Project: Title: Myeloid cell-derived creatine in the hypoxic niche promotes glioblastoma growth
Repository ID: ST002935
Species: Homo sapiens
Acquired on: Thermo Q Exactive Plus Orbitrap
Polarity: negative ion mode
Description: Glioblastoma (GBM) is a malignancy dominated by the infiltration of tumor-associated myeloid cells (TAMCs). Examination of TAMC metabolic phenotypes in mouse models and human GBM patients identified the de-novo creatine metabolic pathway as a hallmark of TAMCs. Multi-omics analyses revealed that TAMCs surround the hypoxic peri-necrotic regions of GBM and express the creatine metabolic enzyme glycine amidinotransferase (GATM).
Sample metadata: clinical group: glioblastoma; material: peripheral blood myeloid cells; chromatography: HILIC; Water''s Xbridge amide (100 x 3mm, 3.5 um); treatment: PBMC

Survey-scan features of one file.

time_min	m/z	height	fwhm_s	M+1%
8.38	92.0332	5.9e4	8	-
8.38	132.0666	3.1e4	12	-
8.41	218.0064	1.3e5	58	14
8.41	196.9944	3.7e4	46	-
8.45	119.1719	1.3e5	12	-
8.45	118.8975	8.3e4	54	-
8.45	89.1132	3.4e4	8	-
8.45	145.0870	3.1e4	46	-
8.45	60.0661	2.4e4	10	-
8.48	119.0707	1.0e5	54	-
8.48	119.0011	8.8e4	36	-
8.48	146.0823	4.7e4	92	-
8.48	118.8994	3.9e4	12	-
8.51	119.0394	2.4e5	146	-
8.51	91.0313	1.1e5	60	-
8.51	124.0019	1.1e5	10	-
8.51	183.9630	5.8e4	14	-
8.51	99.0198	4.7e4	22	-
8.51	100.0038	4.1e4	20	-
8.51	118.9889	3.9e4	95	-
8.51	60.0295	2.1e4	101	-
8.54	125.0068	1.9e5	10	-
8.54	197.9400	1.7e5	14	-
8.54	79.9575	1.2e5	12	-
8.54	125.0044	1.1e5	10	-
8.54	199.9373	5.9e4	14	-
8.54	344.9369	5.3e4	10	-
8.54	202.0265	3.7e4	36	-
8.54	181.0351	2.8e4	54	-
8.58	119.0306	2.6e5	70	-
8.58	124.0026	2.4e5	8	-
8.58	119.0385	2.2e5	111	-
8.58	124.0112	1.8e5	14	-
8.58	371.1373	1.3e5	8	-
8.58	123.9698	8.0e4	10	-
8.58	281.9967	6.8e4	12	-
8.61	181.9661	1.9e5	14	-
8.61	171.0664	8.5e4	14	-
8.61	339.0706	5.9e4	10	-
8.61	303.9880	5.1e4	14	-
8.61	125.0433	4.5e4	78	-
8.61	159.9923	4.2e4	50	-
8.61	163.0614	4.1e4	8	-
8.61	136.0404	2.9e4	24	-
8.64	195.0875	5.5e4	22	-
8.68	108.9019	2.6e5	52	-
8.68	110.8989	1.6e5	50	-
8.68	119.0500	5.2e4	32	-
8.71	142.9985	8.3e4	8	-
8.71	116.0254	7.6e4	162	-
8.71	140.9716	3.7e4	96	-
8.71	336.9711	2.9e4	14	-
8.71	138.0561	2.8e4	38	-
8.74	118.0228	3.9e4	58	-
8.74	96.9219	3.6e4	8	-
8.74	165.0228	3.1e4	32	-
8.78	215.0330	1.2e5	14	-
8.78	217.0301	4.3e4	16	-
8.78	118.0300	3.9e4	93	-
8.81	139.0513	7.6e4	12	-
8.81	82.0301	3.3e4	46	-
8.84	179.0561	1.2e5	20	-
8.84	245.0069	4.7e4	10	-
8.84	128.0717	4.6e4	24	-
8.88	174.0170	2.4e5	10	-
8.88	226.0124	2.3e5	10	-
8.88	132.8679	1.7e5	44	-
8.88	85.0298	8.0e4	12	-
8.88	189.0042	6.9e4	12	-
8.88	236.0048	6.9e4	14	-
8.88	190.0359	6.8e4	8	-
8.88	212.9987	4.2e4	8	-
8.88	119.0197	3.1e4	22	-
8.91	254.0154	2.5e5	10	-
8.91	129.0194	2.2e5	14	-
8.91	191.0198	1.7e5	14	-
8.91	111.0087	1.6e5	10	-
8.91	211.0016	1.6e5	8	-
8.91	233.0304	1.5e5	10	-
8.91	115.0036	1.2e5	24	-
8.91	228.0089	1.1e5	10	-
8.91	112.9879	1.0e5	14	-
8.91	136.9912	8.7e4	117	-
8.91	123.9019	7.8e4	14	-
8.91	145.0143	5.4e4	8	-
8.91	141.0112	4.5e4	12	-
8.91	223.9969	3.9e4	8	-
8.91	147.0299	3.9e4	48	-
8.91	113.0266	3.8e4	12	-
8.91	114.0302	3.1e4	18	-
8.91	88.0124	2.4e4	18	-
8.94	102.0560	1.1e5	161	-
8.94	144.0455	4.1e4	24	-
8.94	143.9915	3.7e4	48	-
8.94	127.0401	2.4e4	54	-
8.98	119.0503	4.9e4	14	-
8.98	136.8630	4.3e4	32	-
8.98	96.9682	3.8e4	32	-
8.98	143.0543	3.2e4	28	-
9.01	92.9280	2.0e5	54	-
9.01	134.8653	9.9e4	24	-
9.01	275.0540	4.3e4	8	-
9.04	228.0814	7.5e4	10	-
9.04	125.0179	6.7e4	10	-
9.04	100.9608	2.4e4	44	-
9.04	135.8947	2.1e4	24	-
9.04	214.9495	2.0e4	24	-
9.04	269.2485	2.0e4	16	-
9.08	165.0670	3.1e4	16	-
9.08	141.9238	2.4e4	22	-
9.08	202.9875	2.2e4	14	-
9.08	72.0091	2.0e4	22	-
9.08	151.0401	1.8e4	20	-
9.11	210.9317	1.0e5	38	-
9.11	120.0125	6.7e4	28	-
9.11	141.0113	4.7e4	36	-
9.14	109.0406	3.8e4	60	-
9.14	113.0357	2.8e4	44	-
9.14	151.0514	2.8e4	22	-
9.14	98.9738	2.5e4	16	-
9.14	288.9090	1.9e4	16	-
9.14	87.0453	1.6e4	14	-
9.18	417.0261	4.4e4	42	-
9.18	223.0822	2.2e4	14	-
9.21	173.0043	2.1e5	38	-
9.21	135.9711	3.7e4	32	-
9.21	116.9286	3.3e4	32	-
9.21	297.2438	2.9e4	46	-
9.21	311.1689	2.7e4	30	-
9.21	106.0410	2.2e4	26	-
9.21	118.9516	2.1e4	12	-
9.21	254.8847	1.6e4	20	-
9.24	165.0405	1.9e5	10	-
9.24	245.0431	1.2e5	8	-
9.24	173.0820	8.4e4	30	-
9.24	141.0226	5.0e4	20	-
9.24	119.0498	4.6e4	33	-
9.24	241.0303	3.3e4	30	-
9.24	74.9620	3.0e4	36	-
9.24	119.0222	2.5e4	30	-
9.24	60.9930	2.5e4	52	-
9.24	60.0661	1.3e4	22	-
9.28	119.0308	2.2e5	32	-
9.28	191.0562	8.3e4	68	-
9.28	252.9788	5.3e4	38	-
9.28	286.9123	3.9e4	34	-
9.28	96.0090	2.3e4	24	-
9.31	141.0205	9.6e4	20	-
9.31	284.2677	5.7e4	38	-
9.31	227.0050	3.8e4	34	-
9.31	157.1234	3.7e4	62	-
9.31	123.0564	3.4e4	42	-
9.31	143.0543	3.4e4	16	-
9.31	197.0932	2.9e4	30	-
9.31	166.9838	2.9e4	34	-
9.31	106.0226	2.6e4	34	-
9.31	170.0460	2.4e4	22	-
9.34	119.9469	5.8e4	46	-
9.34	111.9471	3.1e4	14	-
9.34	112.9992	2.5e4	48	-
9.34	269.2123	2.4e4	20	-
9.38	126.9050	1.2e5	46	-
9.38	257.0157	1.9e4	26	-
9.41	172.9580	1.5e5	46	-
9.41	250.9816	1.1e5	36	-
9.41	119.0706	1.1e5	33	-
9.41	92.0255	3.9e4	44	-
9.44	119.0304	2.1e5	14	-
9.44	94.9806	1.8e5	51	-
9.44	119.0007	1.1e5	35	-
9.44	209.9342	3.9e4	30	-
9.47	232.9791	9.1e4	44	-
9.47	130.0420	4.6e4	35	-
9.47	140.9723	2.6e4	16	-
9.47	155.0462	2.4e4	48	-
9.47	145.0871	1.9e4	38	-
9.51	99.0062	1.5e5	60	-
9.51	190.0156	1.0e5	10	-
9.51	63.9623	8.7e4	8	-
9.51	145.0507	8.5e4	29	-
9.51	181.9450	7.0e4	8	-
9.54	205.9895	2.1e5	8	-
9.54	156.0052	1.2e5	140	-
9.54	112.0404	7.6e4	71	-
9.54	141.0227	6.3e4	18	-
9.54	124.0074	5.3e4	10	-
9.54	159.1028	3.9e4	62	-
9.57	69.0094	1.5e5	157	-
9.57	91.0312	7.7e4	25	-
9.57	60.0297	2.2e4	10	-
9.61	195.0510	1.4e5	6	-
9.61	165.0405	1.4e5	10	-
9.61	62.0213	8.6e4	142	-
9.61	65.0145	8.5e4	129	-
9.61	95.0251	3.0e4	64	-
9.64	68.0142	6.4e4	37	-
9.67	130.0622	2.6e5	8	-
9.67	186.0174	2.0e5	16	-
9.67	156.9807	1.6e5	21	-
9.67	148.0615	8.8e4	25	-
9.70	315.0416	1.8e5	16	-
9.70	157.0036	1.4e5	19	-
9.73	354.9255	2.5e5	13	-
9.73	119.0308	2.5e5	41	-
9.73	157.0613	1.6e5	14	-
9.73	137.9964	1.5e5	25	-
9.73	135.0452	1.0e5	55	-
9.73	588.8350	9.8e4	17	-
9.73	127.0149	9.4e4	43	-
9.73	232.9206	7.8e4	17	-
9.77	550.8774	2.5e5	15	-
9.77	392.8805	2.4e5	15	-
9.77	156.7853	2.4e5	15	-
9.77	506.8881	2.3e5	13	-
9.77	338.9296	2.3e5	11	-
9.77	158.9701	2.2e5	23	-
9.77	434.9486	2.1e5	19	-
9.77	240.9522	2.0e5	15	-
9.77	328.9006	2.0e5	19	-
9.77	230.9233	1.9e5	13	-
9.77	187.0014	1.8e5	15	-
9.77	646.8788	1.8e5	10	-
9.77	490.8572	1.5e5	15	-
9.77	143.9705	1.5e5	15	-
9.77	330.8983	1.4e5	15	-
9.77	648.8571	1.2e5	11	-
9.77	356.9411	1.2e5	10	-
9.77	97.9768	1.2e5	15	-
9.77	114.9802	1.1e5	25	-
9.77	314.9803	1.0e5	21	-
9.77	454.8999	1.0e5	13	-
9.77	428.8760	1.0e5	13	-
9.77	71.0139	8.4e4	79	-
9.77	286.8898	8.2e4	23	-
9.77	508.8859	7.1e4	12	-
9.77	159.9652	6.9e4	23	-
9.77	394.8788	5.2e4	17	-
9.77	118.9894	4.1e4	63	-
9.80	294.9030	2.1e5	21	-
9.80	686.8152	1.8e5	8	-
9.80	190.0115	1.6e5	13	-
9.80	426.8780	1.6e5	10	-
9.80	156.9201	1.6e5	17	-
9.80	410.9096	1.5e5	13	-
9.80	156.9687	1.4e5	19	-
9.80	552.8761	9.4e4	11	-
9.80	650.8558	9.1e4	13	-
9.80	156.9764	8.9e4	12	-
9.80	384.8672	8.3e4	17	-
9.80	157.0143	7.4e4	19	-
9.80	136.9417	5.5e4	17	-
9.83	180.0376	1.5e5	15	-
9.83	180.0877	1.5e5	29	-
9.83	171.1027	7.0e4	39	-
9.83	91.0506	6.8e4	136	-
9.86	157.0597	1.4e5	15	-
9.86	215.0148	1.0e5	17	-
9.86	120.0165	8.4e4	17	-
9.86	296.9012	7.0e4	13	-
9.89	149.9945	5.5e4	10	-
9.92	392.9378	1.2e5	19	-
9.96	121.0314	1.9e5	149	-
9.99	326.1109	1.2e5	142	-
10.11	322.0007	2.5e5	11	-
10.26	180.0377	2.4e5	18	-
10.40	390.0346	2.4e5	15	-
10.46	155.0325	2.7e5	24	-
10.60	627.9782	2.5e5	26	-
10.81	97.0264	2.6e5	10	-
11.02	196.9944	2.7e5	8	-
11.02	360.9903	1.3e5	12	-
11.02	236.0154	8.9e4	8	-
11.02	286.9742	6.9e4	18	-
11.05	215.0329	2.7e5	8	-
11.05	232.9790	2.6e5	12	-
11.05	210.9317	2.0e5	10	-
11.05	250.9815	1.7e5	8	-
11.05	140.9590	1.4e5	10	-
11.05	117.0751	9.7e4	46	-
11.05	173.9574	8.9e4	6	-
11.05	460.9782	6.1e4	26	-
11.05	240.9923	4.7e4	10	-
11.08	130.9573	2.2e5	10	-
11.08	141.0365	2.1e5	14	-
11.08	173.0043	1.6e5	12	-
11.08	306.0767	1.6e5	75	-
11.08	92.9280	1.0e5	61	-
11.08	204.9707	7.7e4	24	-
11.08	175.0013	7.2e4	14	-
11.08	94.9251	6.7e4	22	-
11.08	232.9248	6.4e4	16	-
11.08	100.0096	6.3e4	18	-
11.08	381.0098	4.7e4	16	-
11.08	119.0807	3.8e4	51	-
11.12	126.9050	1.3e5	61	-
11.12	278.9865	1.2e5	28	-
11.12	119.0495	5.0e4	30	-
11.15	347.0033	1.3e5	8	-
11.15	84.0094	5.4e4	59	-
11.15	141.0382	5.1e4	16	-
11.15	127.0513	5.0e4	61	-
11.18	178.9728	6.1e4	28	-
11.18	458.9795	5.6e4	18	-
11.18	119.0422	4.5e4	34	-
11.21	79.9576	3.9e4	40	-
11.25	91.0310	5.9e4	12	-
11.25	248.9732	4.3e4	24	-
11.25	121.0414	3.1e4	53	-
11.25	118.9517	2.7e4	53	-
11.28	119.0305	2.3e5	20	-
11.28	119.0010	8.9e4	44	-
11.28	375.9831	4.7e4	34	-
11.28	138.0196	2.6e4	12	-
11.28	222.9367	2.4e4	16	-
11.31	60.0178	1.2e5	6	-
11.31	117.0558	6.3e4	24	-
11.31	113.0551	5.2e4	20	-
11.34	134.8948	6.6e4	47	-
11.34	100.0039	4.8e4	14	-
11.34	297.2439	4.5e4	40	-
11.34	119.0203	3.3e4	28	-
11.34	414.9719	3.2e4	26	-
11.34	169.7011	2.2e4	30	-
11.38	417.0259	3.9e4	50	-
11.38	113.0357	2.6e4	18	-
11.41	346.0564	1.6e5	12	-
11.41	85.0299	4.6e4	30	-
11.41	174.9549	3.2e4	38	-
11.41	146.0824	3.0e4	28	-
11.41	143.0349	3.0e4	30	-
11.41	127.0402	2.2e4	24	-
11.44	85.0047	7.6e4	51	-
11.44	116.9287	4.9e4	36	-
11.44	194.9058	4.1e4	42	-
11.44	72.9932	3.2e4	40	-
11.44	60.9930	3.2e4	51	-
11.44	126.0308	3.1e4	34	-
11.44	171.0664	3.0e4	34	-
11.44	119.0446	2.3e4	18	-
11.48	141.0122	2.2e5	8	-
11.48	91.0312	5.5e4	12	-
11.48	382.5510	4.1e4	16	-
11.48	125.0433	3.0e4	51	-
11.48	60.0046	2.2e4	34	-
11.48	254.9609	2.2e4	20	-
11.51	378.9750	1.2e5	59	-
11.51	357.9967	9.5e4	47	-
11.51	434.2668	9.0e4	77	-
11.51	97.0406	5.2e4	46	-
11.51	140.9586	4.1e4	10	-
11.51	100.9608	3.6e4	14	-
11.51	109.0043	2.6e4	40	-
11.51	137.9965	2.3e4	32	-
11.51	226.9964	2.2e4	32	-
11.51	72.0092	1.5e4	18	-
11.54	377.9785	5.5e4	51	-
11.54	181.0351	4.3e4	48	-
11.54	141.0774	3.8e4	22	-
11.54	86.0252	2.3e4	10	-
11.58	103.0036	7.1e4	32	-
11.58	96.9872	6.1e4	73	-
11.58	392.9504	4.7e4	34	-
11.58	281.2488	4.0e4	57	-
11.58	470.9675	3.4e4	38	-
11.58	171.1392	3.2e4	44	-
11.58	118.0300	2.9e4	18	-
11.58	95.0251	2.8e4	40	-
11.58	432.9390	2.3e4	43	-
11.58	141.9236	1.7e4	14	-
11.61	250.9816	2.2e5	38	-
11.61	252.9787	9.2e4	36	-
11.61	236.0776	8.5e4	10	-
11.61	132.8678	3.8e4	14	-
11.61	137.0358	3.5e4	53	-
11.61	358.9947	3.4e4	43	-
11.61	435.2703	3.1e4	36	-
11.61	89.0019	2.2e4	30	-
11.61	115.0512	2.1e4	16	-
11.61	89.0472	1.9e4	26	-
11.64	302.5337	8.8e4	10	-
11.64	62.0213	7.6e4	230	-
11.64	127.9245	7.1e4	10	-
11.64	174.9926	5.5e4	45	-
11.64	171.1028	4.7e4	53	-
11.64	195.0875	4.5e4	46	-
11.64	257.0154	4.0e4	24	-
11.64	104.0353	3.9e4	32	-
11.64	394.9490	3.8e4	30	-
11.64	374.2454	3.2e4	26	-
11.68	119.0306	2.0e5	22	-
11.68	119.1718	1.0e5	18	-
11.68	141.1935	9.0e4	16	-
11.68	118.8973	6.7e4	12	-
11.68	628.0591	6.6e4	10	-
11.68	209.9342	5.0e4	55	-
11.68	119.0203	3.8e4	28	-
11.68	141.0372	2.7e4	10	-
11.71	354.0011	2.3e5	47	-
11.71	156.9979	1.7e5	67	-
11.71	286.9121	7.7e4	38	-
